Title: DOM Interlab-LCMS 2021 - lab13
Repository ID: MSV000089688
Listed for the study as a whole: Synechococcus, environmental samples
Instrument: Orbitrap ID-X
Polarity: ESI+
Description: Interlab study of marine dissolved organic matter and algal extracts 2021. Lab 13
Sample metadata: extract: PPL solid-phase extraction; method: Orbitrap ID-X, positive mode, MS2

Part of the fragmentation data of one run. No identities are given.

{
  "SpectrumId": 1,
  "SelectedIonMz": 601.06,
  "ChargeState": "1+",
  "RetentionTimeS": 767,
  "mz": [89.15,133.22,415.67,601.06,177.29,416.67,130.22,87.13,221.36,134.22,173.54,90.15,371.60,327.53,283.46,584.02,131.20,178.29,265.43,175.27,585.02,600.96],
  "intensity": [100,93,89,35,27,21,9,7,5,5,5,5,4,4,4,3,3,3,2,2,2,1]
}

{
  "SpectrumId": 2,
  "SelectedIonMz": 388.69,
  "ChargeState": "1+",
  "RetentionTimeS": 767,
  "mz": [307.53,293.54,339.59,289.50,95.18,261.48,81.15,279.51,109.21,308.54,357.62,340.59,294.54,243.45,135.25,123.24],
  "intensity": [100,72,71,54,38,26,25,24,23,20,17,15,14,14,13,12]
}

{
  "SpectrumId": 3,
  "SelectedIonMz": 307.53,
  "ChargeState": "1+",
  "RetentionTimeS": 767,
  "mz": [275.47,307.53,177.30,71.16,81.15,149.24,257.44,95.14,107.19,95.18,163.27,247.45,133.23,67.12,93.16,151.26],
  "intensity": [100,61,23,22,20,20,17,16,16,15,14,14,14,14,13,12]
}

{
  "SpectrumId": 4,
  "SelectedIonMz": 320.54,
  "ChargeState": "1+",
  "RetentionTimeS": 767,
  "mz": [320.54,288.48,279.37,320.61,173.54,289.47,289.50,280.37,219.27,270.45,320.58,95.18,81.15,260.46,111.15,289.49,121.22],
  "intensity": [100,80,41,35,17,14,14,12,12,11,9,8,7,7,6,6,6]
}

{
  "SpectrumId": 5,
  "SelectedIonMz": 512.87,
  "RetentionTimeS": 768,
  "mz": [327.53,89.15,133.22,177.29,512.92,328.53,495.88,283.46,239.39,134.22,221.36,90.15,87.13,195.32,173.55,496.88,309.50,130.22],
  "intensity": [100,65,64,18,16,13,5,5,4,3,3,2,2,1,1,1,1,1]
}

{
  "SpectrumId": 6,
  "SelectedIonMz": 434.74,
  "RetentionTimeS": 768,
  "mz": [171.31,434.73,229.37,199.33,109.21,434.76,385.62,434.69,125.22,95.18,123.24,107.19,335.55,81.15,133.23,388.71,121.22,417.68,159.27,367.59,119.20,402.67,403.68,385.66],
  "intensity": [100,57,54,29,28,26,25,22,21,21,20,20,19,19,18,18,17,15,15,14,14,11,10,10]
}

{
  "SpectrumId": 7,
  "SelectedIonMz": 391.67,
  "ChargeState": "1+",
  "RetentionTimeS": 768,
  "mz": [391.68,327.61,263.50,245.47,69.14,83.17,95.18,81.15,109.21,97.20,295.56,137.23,133.23,119.20,328.62,67.12,121.22,79.10],
  "intensity": [100,90,71,66,51,44,41,37,37,31,30,24,21,19,19,18,18,15]
}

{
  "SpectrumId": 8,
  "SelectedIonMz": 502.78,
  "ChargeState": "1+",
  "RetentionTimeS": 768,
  "mz": [502.78,470.72,277.49,95.18,471.73,309.55,502.82,81.15,109.21,378.53,202.27,123.24,107.19,173.54,346.47,121.22,234.27,137.27,366.52,502.85,133.23,135.25,453.71,485.77,467.80,435.74,375.66,452.69,417.71,385.66],
  "intensity": [100,16,6,6,6,6,5,5,5,5,4,4,4,4,4,4,4,4,3,3,3,3,3,2,2,2,2,2,2,2]
}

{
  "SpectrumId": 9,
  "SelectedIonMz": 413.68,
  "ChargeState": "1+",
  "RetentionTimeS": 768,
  "mz": [413.68,349.62,319.58,331.56,413.62,350.62,95.18,109.21,363.61,347.60,191.37,81.15,333.54,237.46,395.68,365.59,120.18,365.63,397.69],
  "intensity": [100,35,24,6,6,6,5,5,4,3,3,3,3,3,3,3,3,3,1]
}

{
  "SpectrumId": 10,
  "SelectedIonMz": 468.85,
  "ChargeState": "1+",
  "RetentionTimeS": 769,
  "mz": [283.46,89.15,133.22,177.29,284.46,130.22,451.81,468.85,195.32,239.39,90.15,134.22,178.29,221.36,452.82,151.25],
  "intensity": [100,57,47,15,12,6,5,4,4,4,2,2,1,1,1,1]
}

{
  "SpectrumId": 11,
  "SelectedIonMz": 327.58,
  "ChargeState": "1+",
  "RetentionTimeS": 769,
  "mz": [139.21,155.26,137.23,171.27,95.18,277.49,119.20,93.16,81.15,109.21,71.16,327.71,141.27,327.61,97.16,83.17,295.52],
  "intensity": [100,74,59,45,44,43,34,32,32,32,29,28,26,24,24,22,20]
}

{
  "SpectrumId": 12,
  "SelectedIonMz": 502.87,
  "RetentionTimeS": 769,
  "mz": [502.78,470.72,277.49,95.18,309.55,109.21,81.15,121.22,133.23,467.80,502.81,135.25,137.27,123.24,83.17,471.73,361.60,69.14,151.26,107.19,295.52,435.74,234.27,502.85],
  "intensity": [100,19,13,10,10,8,8,7,7,6,6,6,6,6,6,6,5,5,5,5,5,4,4,4]
}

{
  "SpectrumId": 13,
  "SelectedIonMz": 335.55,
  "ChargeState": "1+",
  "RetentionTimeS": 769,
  "mz": [219.36,335.65,303.50,335.55,205.33,335.59,151.25,220.36,303.53,173.54,89.15,109.21,81.15,85.15,95.18,179.28],
  "intensity": [100,28,16,14,13,12,11,9,9,8,7,7,6,6,6,6]
}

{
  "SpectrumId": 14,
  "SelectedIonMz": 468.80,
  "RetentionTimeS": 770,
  "mz": [283.46,89.15,133.22,177.29,284.46,468.85,195.32,239.39,451.81,173.54,90.15,151.25,134.22,130.22,158.18,452.82],
  "intensity": [100,66,50,16,9,5,4,4,4,2,2,1,1,1,1,1]
}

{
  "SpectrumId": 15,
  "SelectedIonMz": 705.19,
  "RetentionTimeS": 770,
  "mz": [496.93,496.97,497.94,514.96,515.00,280.54,705.14,516.00,81.15,284.58,89.15,478.90,515.96,133.22,95.18,109.21,511.00,497.97,266.55,173.54,133.23,216.41,146.85,93.16,165.22,157.24,705.24,146.86,281.55,175.32,182.91,691.73,258.93,689.78,534.11,688.08],
  "intensity": [100,49,42,30,23,22,18,15,15,14,14,13,12,10,9,9,9,8,8,8,7,7,7,7,7,7,7,7,7,7,6,6,6,6,6,6]
}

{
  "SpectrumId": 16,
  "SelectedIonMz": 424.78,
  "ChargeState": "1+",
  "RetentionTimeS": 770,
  "mz": [239.39,89.15,133.22,240.39,177.29,130.22,151.25,195.32,407.74,134.22,90.15,327.40,173.54,71.16],
  "intensity": [100,50,43,8,7,5,5,4,3,2,2,1,1,1]
}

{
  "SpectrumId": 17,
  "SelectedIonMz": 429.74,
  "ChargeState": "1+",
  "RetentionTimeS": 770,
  "mz": [429.74,109.21,331.55,363.61,133.23,429.69,381.64,95.18,151.26,155.22,81.15,201.35,303.53,107.19,121.22,183.32,289.50,251.45,399.67,411.73,395.67],
  "intensity": [100,12,12,11,6,6,6,6,6,6,5,5,5,5,4,4,4,4,2,2,2]
}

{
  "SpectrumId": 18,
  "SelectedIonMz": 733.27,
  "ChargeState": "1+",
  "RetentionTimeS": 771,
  "mz": [89.15,133.22,733.28,547.88,173.54,177.29,87.13,716.23,717.24,85.19,117.21,548.89,130.22,178.29,257.50,131.20,283.46,105.17,221.36,301.57,151.26,675.60,657.85,362.90,415.79,533.80,243.28,126.16,129.03],
  "intensity": [100,82,62,34,32,29,19,16,11,10,9,9,8,7,7,7,6,6,6,6,6,5,5,5,5,4,4,4,4]
}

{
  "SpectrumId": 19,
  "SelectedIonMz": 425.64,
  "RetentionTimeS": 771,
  "mz": [239.39,240.39,89.15,133.22,134.22,90.15,177.29,408.75,425.64,151.25,195.32,95.18,109.21,178.29,81.15,196.32,121.22,425.71,375.66,425.42,393.65,328.41],
  "intensity": [100,81,80,60,23,17,9,7,7,6,6,5,5,4,4,3,3,3,2,2,1,1]
}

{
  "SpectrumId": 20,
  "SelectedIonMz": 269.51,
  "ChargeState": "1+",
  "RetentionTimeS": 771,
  "mz": [219.43,69.14,95.18,83.17,237.46,57.13,135.25,149.28,121.22,81.15,97.20,109.21,97.16,71.16,107.19,93.16,146.84,146.85,146.86],
  "intensity": [100,79,69,65,64,58,55,49,47,46,38,37,31,29,28,27,8,8,8]
}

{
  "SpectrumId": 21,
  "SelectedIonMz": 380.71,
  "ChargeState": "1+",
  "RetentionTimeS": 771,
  "mz": [195.32,89.15,133.22,196.32,380.71,177.29,151.25,293.58,130.22,107.18,380.63,363.67,71.16,90.15,95.18,134.22,127.24,331.56],
  "intensity": [100,50,30,9,7,6,5,5,5,4,3,2,2,2,1,1,1,1]
}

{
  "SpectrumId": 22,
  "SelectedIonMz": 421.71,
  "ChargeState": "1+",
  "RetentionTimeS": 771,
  "mz": [239.39,89.15,133.22,177.29,407.74,195.32,151.25,383.53,130.22,327.40,71.16],
  "intensity": [100,52,42,8,5,4,4,2,1,1,1]
}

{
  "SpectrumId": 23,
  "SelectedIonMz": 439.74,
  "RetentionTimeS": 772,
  "mz": [109.21,169.25,239.39,89.15,95.14,133.22,439.68,193.35,240.39,137.20,121.22,173.54,81.15,422.77,95.18,93.16,109.17,107.19,439.74,421.71,391.67],
  "intensity": [100,46,38,34,34,29,29,22,22,21,21,20,19,19,19,18,17,16,14,9,7]
}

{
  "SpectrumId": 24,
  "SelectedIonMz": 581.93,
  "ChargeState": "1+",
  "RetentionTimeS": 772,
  "mz": [581.94,581.89,549.88,173.54,444.72,244.41,550.88,81.15,95.18,386.65,109.21,316.50,277.49,163.27,137.23,133.23,147.26,151.26,107.19,239.36,135.25,95.14,541.85,547.86,533.84,501.78,547.91,515.85,549.83],
  "intensity": [100,50,42,41,29,25,22,21,18,17,15,15,13,13,12,12,11,11,11,11,11,10,10,10,10,9,9,8,7]
}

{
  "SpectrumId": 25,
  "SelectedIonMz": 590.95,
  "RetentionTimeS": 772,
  "mz": [329.60,117.17,555.84,343.41,590.92,330.60,590.96,121.22,93.15,191.19,556.84,95.18,219.43,237.46,81.15,109.21,151.26,119.20,147.26,541.85,573.91,133.23,311.57,137.23,109.14,542.86,146.85,555.88],
  "intensity": [100,67,39,38,27,25,21,15,15,13,13,13,12,11,11,11,10,10,9,9,9,9,8,8,6,6,6,5]
}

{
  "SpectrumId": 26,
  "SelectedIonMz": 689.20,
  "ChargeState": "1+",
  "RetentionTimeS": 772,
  "mz": [89.15,133.22,689.20,503.81,177.29,672.16,673.16,504.81,173.54,130.22,87.13,85.19,117.21,257.50,301.57,689.09,283.46,90.15,221.36,309.50,107.19,105.17,654.01,159.94,687.67,307.74,443.86,623.82,198.78,352.92],
  "intensity": [100,83,49,28,24,24,14,13,12,9,9,9,8,7,6,6,5,5,5,4,4,3,3,2,2,2,2,2,2,2]
}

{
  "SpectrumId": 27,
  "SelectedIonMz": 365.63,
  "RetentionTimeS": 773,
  "mz": [365.63,333.54,195.29,173.54,89.15,333.57,109.21,95.18,121.22,365.59,81.15,93.16,107.19,195.32,151.25,347.60,365.65,154.01],
  "intensity": [100,23,19,18,14,13,12,12,11,11,10,9,9,9,9,9,4,3]
}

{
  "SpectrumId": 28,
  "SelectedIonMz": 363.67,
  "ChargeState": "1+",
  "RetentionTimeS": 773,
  "mz": [89.15,151.25,195.32,333.54,173.54,333.57,196.32,133.22,95.18,90.15,121.22,109.21,123.24,195.30,107.19,347.60,139.15],
  "intensity": [100,51,45,43,38,35,34,31,26,23,22,22,18,18,18,15,7]
}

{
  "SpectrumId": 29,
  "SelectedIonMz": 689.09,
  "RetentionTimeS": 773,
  "mz": [89.15,133.22,689.20,503.81,177.29,504.81,672.16,87.13,673.16,689.10,134.22,85.19,117.21,221.36,109.21,146.85,121.22,309.55,105.17,97.16,123.20,689.04,257.50,131.20,146.84,561.89,415.67,115.89,88.94,658.01],
  "intensity": [100,73,43,37,25,14,12,11,10,8,6,6,5,5,5,4,4,4,4,4,4,4,4,4,3,3,3,3,2,2]
}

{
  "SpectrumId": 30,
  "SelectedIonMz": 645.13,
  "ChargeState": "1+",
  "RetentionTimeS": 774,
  "mz": [89.15,133.22,645.13,628.09,459.74,177.29,629.09,85.19,130.22,257.50,117.21,87.13,301.57,460.74,221.36,173.54,134.22,90.15,131.20,97.20,645.03,111.23,644.98,415.67,584.02,524.04,627.97,340.93,645.23,609.91,396.47],
  "intensity": [100,76,62,39,31,27,16,12,12,9,9,8,8,6,6,4,4,3,3,3,3,2,2,2,2,1,1,1,1,1,1]
}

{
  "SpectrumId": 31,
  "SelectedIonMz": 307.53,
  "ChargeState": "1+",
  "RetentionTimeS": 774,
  "mz": [275.47,149.24,107.19,107.16,125.22,203.33,307.53,81.15,97.20,67.12,79.13,109.21,133.23,93.16,119.20,105.17,81.11],
  "intensity": [100,42,35,30,28,27,23,22,21,20,19,19,18,17,16,16,3]
}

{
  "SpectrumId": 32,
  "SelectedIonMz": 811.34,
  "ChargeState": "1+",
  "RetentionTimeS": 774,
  "mz": [313.58,311.57,550.03,551.04,314.59,312.57,539.82,537.81,237.46,540.83,95.18,239.47,465.71,538.81,219.43,121.22,257.50,109.21,123.24,97.20,191.19,463.69,135.25,331.61,137.27,466.72,146.84,146.85,550.08,109.14,127.17,549.98,811.27,395.97,688.88,535.46],
  "intensity": [100,83,68,40,26,20,18,11,11,9,8,6,6,6,4,4,4,4,4,4,4,3,3,3,3,2,2,2,2,2,2,2,2,2,2,2]
}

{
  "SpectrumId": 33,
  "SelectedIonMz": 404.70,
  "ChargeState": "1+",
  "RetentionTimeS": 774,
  "mz": [203.33,231.39,373.63,125.22,217.36,135.25,153.28,97.20,189.30,153.24,107.19,139.25,245.42,157.28,83.17,121.22,387.66,404.72,388.66],
  "intensity": [100,62,39,39,28,23,23,22,14,13,12,11,11,10,10,10,9,2,2]
}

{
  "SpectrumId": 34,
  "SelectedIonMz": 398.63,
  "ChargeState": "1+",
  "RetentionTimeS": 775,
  "mz": [398.63,380.60,354.59,95.18,149.17,109.21,297.54,81.15,362.57,256.35,121.22,123.24,163.31,135.25,265.48,107.19,215.26,191.37,208.27,103.14],
  "intensity": [100,24,24,15,13,11,9,9,7,7,7,7,6,6,6,6,6,6,5,3]
}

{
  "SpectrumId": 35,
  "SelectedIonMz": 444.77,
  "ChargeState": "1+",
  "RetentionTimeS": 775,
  "mz": [345.58,363.61,377.64,317.56,335.59,95.18,395.67,109.21,346.59,413.70,81.15,229.37,409.70,378.65,147.26,123.24,133.23,121.22,107.19,175.19,444.78,444.72,444.75,359.65,377.68],
  "intensity": [100,59,56,26,24,22,20,20,19,17,16,16,16,15,13,13,13,12,12,10,9,9,8,7,5]
}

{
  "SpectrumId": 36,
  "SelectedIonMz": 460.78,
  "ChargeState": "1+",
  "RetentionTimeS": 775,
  "mz": [309.55,277.49,151.26,297.46,420.63,247.38,187.32,203.33,291.52,225.37,81.15,311.49,147.26,177.30,121.22,109.21,460.76,393.69,393.65,411.68],
  "intensity": [100,91,68,60,54,49,47,42,38,37,36,35,33,32,30,28,19,17,13,12]
}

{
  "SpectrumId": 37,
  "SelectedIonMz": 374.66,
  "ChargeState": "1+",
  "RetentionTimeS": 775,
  "mz": [311.53,293.50,325.56,265.48,237.46,312.53,275.47,111.15,294.51,95.18,121.22,81.15,109.21,135.25,247.45,69.14,374.68,85.11],
  "intensity": [100,84,32,29,24,19,15,15,13,13,11,10,8,8,7,7,3,3]
}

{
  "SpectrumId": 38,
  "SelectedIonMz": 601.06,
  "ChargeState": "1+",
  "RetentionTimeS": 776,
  "mz": [89.15,133.22,585.03,177.29,416.67,134.22,586.03,90.15,85.19,415.67,130.22,257.50,117.21,173.55,178.29,97.20,309.55,109.21,95.18,258.51,417.67],
  "intensity": [100,71,49,24,22,19,17,16,14,13,8,8,7,7,7,6,6,6,6,6,6]
}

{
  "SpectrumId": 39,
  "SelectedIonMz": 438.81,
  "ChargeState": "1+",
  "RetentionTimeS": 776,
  "mz": [239.39,89.15,133.22,421.77,71.16,177.29,240.39,85.19,422.77,151.25,109.21,195.32,438.73,95.18,173.54,137.23,90.15,128.20,81.15,389.66,171.20,103.14,390.65,389.69,407.68,421.71,375.66,438.81,438.76],
  "intensity": [100,62,52,36,11,10,9,8,7,5,5,5,4,4,4,3,3,3,3,3,2,2,2,2,2,2,2,2,1]
}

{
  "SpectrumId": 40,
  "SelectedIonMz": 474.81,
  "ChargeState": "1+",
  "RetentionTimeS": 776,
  "mz": [393.65,109.21,283.51,375.66,425.71,95.18,121.22,251.45,135.25,407.72,81.15,125.22,83.17,394.66,155.26,474.82,123.24,107.19,149.28,111.15,69.14,227.35,474.79,439.78,457.75,426.72,474.76],
  "intensity": [100,57,56,55,55,53,44,43,34,32,30,29,28,27,26,26,26,25,23,23,23,22,22,21,19,18,17]
}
